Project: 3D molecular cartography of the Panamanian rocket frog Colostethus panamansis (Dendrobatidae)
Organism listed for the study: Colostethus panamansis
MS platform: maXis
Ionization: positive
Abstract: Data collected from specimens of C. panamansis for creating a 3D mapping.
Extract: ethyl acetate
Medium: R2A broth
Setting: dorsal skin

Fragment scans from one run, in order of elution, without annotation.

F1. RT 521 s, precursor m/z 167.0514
106.067: 121, 109.064: 171, 115.003: 471, 116.986: 186, 121.963: 120, 126.936: 109, 133.013: 688, 148.090: 129, 149.046: 208, 151.025: 1000, 151.052: 156, 167.055: 647

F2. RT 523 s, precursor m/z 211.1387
114.092: 1000, 119.050: 56, 122.084: 83, 125.073: 120, 127.087: 98, 132.940: 78, 135.085: 62, 137.066: 61, 138.130: 576, 139.086: 64, 139.129: 65, 148.118: 100, 152.068: 116, 153.063: 65, 154.074: 299, 155.084: 70, 166.121: 529, 170.966: 56, 178.108: 92, 183.148: 548, 184.149: 126, 188.974: 81, 193.138: 72, 194.116: 184, 195.182: 70, 204.954: 121

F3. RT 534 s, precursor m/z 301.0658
107.085: 565, 120.081: 207, 121.064: 294, 124.054: 249, 125.059: 297, 130.057: 267, 135.080: 1000, 135.132: 390, 136.081: 270, 142.013: 213, 143.004: 312, 144.099: 201, 145.063: 355, 146.098: 258, 208.978: 204, 209.094: 246, 226.039: 333, 240.970: 261, 248.078: 282, 253.227: 204, 258.975: 252, 261.008: 198, 262.119: 213

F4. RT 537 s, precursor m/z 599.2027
107.060: 59, 179.116: 58, 201.142: 73, 204.041: 66, 226.029: 71, 235.114: 59, 244.131: 99, 245.141: 121, 246.109: 63, 248.884: 63, 259.156: 66, 279.095: 69, 301.073: 730, 302.074: 209, 319.075: 58, 321.129: 1000, 321.246: 142, 322.131: 316, 323.055: 212, 323.116: 60, 323.250: 101, 325.113: 56, 329.078: 56, 332.054: 76, 335.051: 84, 337.038: 66, 343.131: 79, 371.068: 216, 373.031: 60, 389.033: 112, 389.074: 58, 429.182: 61, 442.035: 79, 446.286: 66, 520.123: 67, 561.153: 66

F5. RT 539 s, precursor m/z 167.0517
121.938: 38, 122.058: 46, 130.066: 87, 133.014: 410, 134.017: 101, 139.125: 71, 141.069: 79, 145.991: 57, 149.044: 64, 151.024: 1000, 152.020: 53, 153.025: 45, 154.029: 42, 156.993: 55, 167.055: 204

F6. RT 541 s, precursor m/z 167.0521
105.072: 42, 115.004: 106, 130.964: 64, 132.009: 71, 133.014: 560, 134.013: 58, 134.033: 51, 138.983: 43, 141.951: 40, 145.918: 50, 150.043: 79, 151.024: 1000, 152.027: 82, 153.000: 86, 153.020: 156, 155.022: 55, 167.055: 250

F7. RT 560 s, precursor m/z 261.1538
95.087: 32, 103.055: 173, 105.069: 42, 113.035: 54, 114.090: 99, 120.080: 1000, 121.085: 104, 129.070: 65, 130.065: 33, 131.046: 39, 132.082: 101, 188.144: 342, 189.148: 90, 216.139: 141, 217.141: 49

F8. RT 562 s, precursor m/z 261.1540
103.060: 124, 104.065: 51, 113.037: 144, 113.059: 48, 114.041: 62, 114.089: 69, 118.067: 67, 119.075: 77, 120.081: 1000, 120.106: 63, 121.087: 135, 127.048: 50, 129.070: 73, 132.082: 110, 160.033: 56, 188.141: 203, 189.151: 56, 195.064: 61, 195.137: 65, 198.129: 72, 200.114: 67, 209.029: 66, 216.135: 79, 219.176: 61, 227.035: 88, 228.928: 51, 233.168: 112, 234.167: 80, 246.130: 64, 253.126: 54, 259.223: 57

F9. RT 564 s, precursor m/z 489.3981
99.065: 59, 133.971: 63, 138.070: 69, 148.001: 56, 152.055: 69, 183.115: 67, 183.152: 51, 197.102: 73, 206.954: 59, 210.081: 61, 213.881: 56, 217.117: 52, 227.081: 67, 241.028: 64, 243.024: 56, 245.133: 69, 249.155: 61, 260.088: 53, 262.177: 88, 267.076: 60, 271.197: 52, 275.138: 58, 294.060: 79, 294.861: 50, 311.204: 52, 398.074: 67, 410.091: 50, 426.358: 137, 444.352: 1000, 445.354: 346, 446.339: 124, 447.368: 77, 450.164: 53, 456.175: 64, 458.312: 58, 472.399: 51

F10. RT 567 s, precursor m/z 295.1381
103.054: 99, 105.034: 83, 105.072: 80, 109.101: 58, 113.030: 76, 120.081: 1000, 123.078: 64, 130.063: 101, 137.067: 53, 151.113: 74, 158.925: 62, 159.118: 65, 166.123: 51, 184.920: 52, 205.099: 58, 205.124: 57, 222.127: 234, 224.144: 49, 230.041: 79, 231.104: 66, 249.160: 66, 252.881: 63, 258.072: 61, 267.147: 98, 268.170: 63, 275.163: 50, 281.023: 53

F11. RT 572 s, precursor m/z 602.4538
110.075: 57, 116.992: 70, 133.102: 64, 150.903: 60, 178.117: 70, 184.172: 78, 184.984: 75, 202.017: 52, 208.098: 52, 228.015: 62, 251.154: 146, 252.154: 113, 257.908: 54, 263.095: 62, 278.897: 59, 287.920: 70, 294.073: 68, 319.216: 63, 348.926: 71, 355.141: 59, 358.079: 54, 358.230: 52, 388.935: 69, 395.019: 57, 416.081: 62, 418.275: 56, 480.238: 59, 484.199: 62, 484.894: 62, 498.858: 55, 553.322: 54, 558.033: 55, 575.481: 59, 587.438: 122, 599.769: 53, 602.459: 1000

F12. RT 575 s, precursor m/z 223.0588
98.980: 428, 118.065: 292, 122.040: 348, 134.950: 386, 160.989: 288, 161.053: 292, 170.030: 273, 171.045: 314, 187.005: 303, 190.999: 651, 207.032: 303, 208.033: 345, 209.012: 1000, 210.025: 277

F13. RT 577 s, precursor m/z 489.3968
102.129: 36, 119.018: 45, 135.079: 32, 150.059: 37, 157.102: 34, 162.900: 36, 172.036: 32, 189.989: 31, 195.031: 58, 198.043: 32, 209.114: 60, 217.141: 34, 236.922: 44, 237.140: 39, 242.132: 32, 251.040: 40, 271.113: 31, 283.093: 35, 293.067: 33, 294.989: 37, 319.100: 33, 321.224: 35, 325.019: 37, 328.679: 58, 328.896: 34, 343.236: 32, 369.287: 34, 396.305: 43, 400.326: 33, 406.750: 33, 427.340: 36, 444.300: 43, 444.351: 1000, 445.354: 231, 446.358: 113, 450.904: 33

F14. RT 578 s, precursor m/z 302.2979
97.063: 79, 102.091: 290, 106.084: 91, 135.079: 140, 139.076: 106, 142.122: 127, 150.101: 94, 155.002: 84, 164.034: 112, 171.053: 83, 175.018: 122, 207.114: 79, 214.859: 88, 215.108: 85, 222.873: 88, 242.048: 78, 245.071: 90, 252.007: 79, 257.037: 84, 258.279: 268, 267.099: 94, 269.009: 82, 279.053: 93, 284.292: 1000, 285.300: 190

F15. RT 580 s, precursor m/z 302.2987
106.087: 527, 109.095: 140, 131.086: 191, 136.985: 122, 147.077: 135, 162.135: 145, 164.065: 127, 169.957: 198, 171.065: 153, 189.109: 184, 196.084: 156, 204.145: 129, 209.150: 153, 217.970: 169, 226.764: 131, 252.958: 149, 268.971: 129, 284.295: 1000, 285.309: 149, 296.994: 153

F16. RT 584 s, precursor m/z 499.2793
114.098: 65, 123.081: 49, 136.078: 43, 140.975: 40, 173.091: 44, 207.133: 39, 223.099: 70, 226.174: 46, 241.147: 50, 245.107: 46, 255.113: 39, 257.123: 63, 259.088: 84, 266.169: 94, 269.138: 139, 274.780: 54, 290.080: 37, 313.031: 43, 318.110: 39, 325.127: 39, 329.151: 48, 346.275: 37, 370.337: 37, 402.106: 42, 455.217: 44, 456.340: 40, 470.128: 40, 476.889: 40, 482.564: 61, 495.831: 50, 499.283: 1000

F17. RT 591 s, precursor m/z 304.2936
131.043: 55, 133.067: 52, 148.073: 49, 187.116: 52, 197.049: 77, 209.124: 59, 210.117: 60, 211.007: 52, 212.238: 1000, 213.241: 312, 217.102: 67, 218.180: 57, 260.883: 76, 275.117: 49

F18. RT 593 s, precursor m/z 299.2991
135.975: 76, 149.100: 92, 152.047: 63, 161.045: 89, 161.074: 57, 169.019: 61, 171.013: 69, 173.016: 61, 177.123: 69, 190.042: 72, 202.971: 73, 211.204: 57, 221.189: 57, 223.034: 61, 256.997: 98, 261.033: 64, 265.140: 80, 274.164: 101, 275.059: 59, 282.280: 1000, 283.277: 207, 285.016: 92

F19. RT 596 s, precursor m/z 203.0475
97.012: 97, 101.022: 41, 109.010: 38, 118.918: 32, 125.004: 136, 130.943: 43, 142.080: 84, 152.061: 39, 153.163: 31, 154.076: 32, 164.945: 30, 172.032: 45, 185.042: 1000, 186.049: 959, 186.928: 32, 187.054: 158, 192.056: 39, 203.051: 260

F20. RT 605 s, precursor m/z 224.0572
95.085: 82, 95.887: 96, 107.046: 90, 118.946: 84, 124.071: 106, 135.027: 91, 153.004: 88, 161.092: 77, 169.032: 191, 169.056: 84, 171.007: 92, 190.030: 121, 191.000: 838, 192.999: 147, 198.991: 96, 206.116: 87, 207.033: 1000, 209.012: 785, 210.017: 209, 211.003: 210, 213.009: 137, 217.009: 87

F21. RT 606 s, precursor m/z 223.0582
120.993: 52, 132.081: 54, 134.083: 64, 135.083: 62, 139.981: 66, 143.956: 56, 149.092: 54, 151.025: 57, 159.073: 53, 165.012: 69, 169.030: 113, 189.023: 72, 191.000: 567, 192.005: 172, 196.973: 148, 207.032: 610, 207.186: 57, 208.029: 87, 209.011: 1000, 210.009: 209, 211.007: 79, 215.982: 64

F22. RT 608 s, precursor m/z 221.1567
124.994: 168, 135.140: 201, 149.069: 295, 150.001: 197, 191.000: 832, 207.044: 166, 209.007: 1000, 210.013: 269

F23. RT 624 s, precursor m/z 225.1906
121.027: 43, 139.056: 59, 143.117: 91, 145.106: 49, 149.024: 1000, 150.029: 154, 151.028: 34, 156.984: 37, 167.037: 54, 169.028: 41, 186.110: 39, 191.001: 48, 207.033: 33, 209.007: 86, 225.194: 161

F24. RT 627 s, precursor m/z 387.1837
99.042: 37, 101.059: 39, 123.990: 31, 129.070: 42, 133.976: 48, 147.117: 42, 161.101: 34, 175.013: 1000, 176.023: 98, 193.024: 118, 193.067: 36, 225.044: 110, 226.040: 31, 227.039: 54, 231.079: 46, 243.071: 48, 268.178: 39, 275.070: 222, 276.074: 72, 304.798: 33, 310.341: 33, 331.129: 660, 332.129: 55, 342.064: 37

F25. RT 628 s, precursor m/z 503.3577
97.066: 45, 120.075: 47, 123.066: 36, 140.068: 59, 145.148: 64, 151.148: 40, 152.057: 1000, 153.062: 93, 177.014: 43, 188.998: 37, 209.082: 56, 219.212: 33, 246.140: 34, 248.095: 39, 259.077: 36, 277.043: 42, 281.134: 33, 295.184: 38, 297.014: 34, 309.202: 36, 323.266: 38, 329.005: 40, 335.289: 68, 336.247: 46, 347.182: 43, 355.003: 46, 366.200: 34, 378.105: 34, 420.424: 33, 461.274: 35, 485.305: 37, 485.412: 33, 486.343: 615, 487.354: 129, 488.345: 39, 503.364: 165

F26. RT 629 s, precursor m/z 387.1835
101.061: 104, 110.069: 64, 133.100: 56, 134.061: 78, 135.095: 62, 147.123: 63, 153.033: 77, 153.988: 55, 169.097: 57, 172.170: 65, 175.014: 1000, 176.025: 58, 181.023: 70, 189.006: 67, 199.136: 56, 203.060: 82, 205.095: 57, 224.063: 70, 225.042: 65, 225.989: 79, 227.054: 111, 231.077: 113, 238.019: 60, 245.058: 63, 256.247: 59, 261.066: 55, 270.148: 58, 275.064: 212, 299.060: 135, 301.128: 68, 324.325: 58, 331.132: 613, 332.131: 113, 385.164: 76, 385.205: 67

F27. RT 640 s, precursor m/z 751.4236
119.086: 55, 173.140: 77, 177.065: 42, 187.993: 49, 198.858: 44, 229.054: 63, 231.035: 44, 250.207: 47, 253.101: 49, 257.068: 66, 263.144: 42, 273.175: 42, 291.192: 43, 296.146: 44, 301.048: 43, 325.181: 53, 328.207: 52, 332.880: 59, 338.246: 49, 339.219: 43, 340.935: 64, 341.198: 51, 345.192: 42, 408.130: 42, 417.223: 57, 437.194: 1000, 438.201: 255, 439.210: 69, 450.316: 50, 460.926: 49, 469.028: 51, 469.275: 66, 559.965: 66, 622.011: 110, 735.743: 52, 749.263: 82

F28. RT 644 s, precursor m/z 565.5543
115.072: 50, 137.095: 45, 164.996: 66, 167.076: 77, 173.072: 62, 183.058: 45, 187.048: 63, 197.077: 52, 201.122: 46, 225.073: 49, 228.110: 45, 241.086: 47, 251.028: 54, 251.127: 45, 258.901: 45, 281.247: 53, 282.280: 478, 283.285: 105, 293.021: 50, 293.187: 46, 309.128: 55, 309.339: 53, 310.312: 1000, 311.315: 256, 312.312: 55, 317.212: 72, 327.338: 91, 336.175: 61, 343.129: 49, 387.209: 57, 437.192: 105, 510.356: 63, 521.800: 49, 530.190: 45, 558.958: 56, 562.324: 45

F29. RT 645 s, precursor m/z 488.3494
95.050: 38, 109.100: 60, 110.032: 38, 119.085: 32, 122.102: 36, 131.006: 31, 136.060: 240, 137.045: 1000, 138.046: 71, 170.989: 34, 180.176: 32, 184.885: 35, 209.197: 37, 248.990: 41, 263.250: 33, 370.307: 32, 429.180: 31, 443.335: 58, 444.347: 79, 445.372: 45, 446.328: 33, 471.332: 315, 472.339: 90

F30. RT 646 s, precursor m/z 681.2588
163.072: 149, 171.067: 149, 203.059: 166, 216.154: 128, 224.968: 124, 252.108: 142, 267.264: 150, 269.131: 250, 277.182: 117, 301.122: 121, 308.057: 128, 321.238: 124, 345.126: 119, 351.945: 133, 353.169: 131, 364.180: 192, 367.176: 124, 419.080: 157, 437.193: 217, 451.204: 131, 462.397: 119, 466.149: 128, 479.966: 128, 486.056: 131, 495.369: 122, 507.927: 117, 510.351: 124, 511.143: 163, 588.785: 119, 591.275: 1000, 592.294: 213, 635.267: 598, 679.469: 201
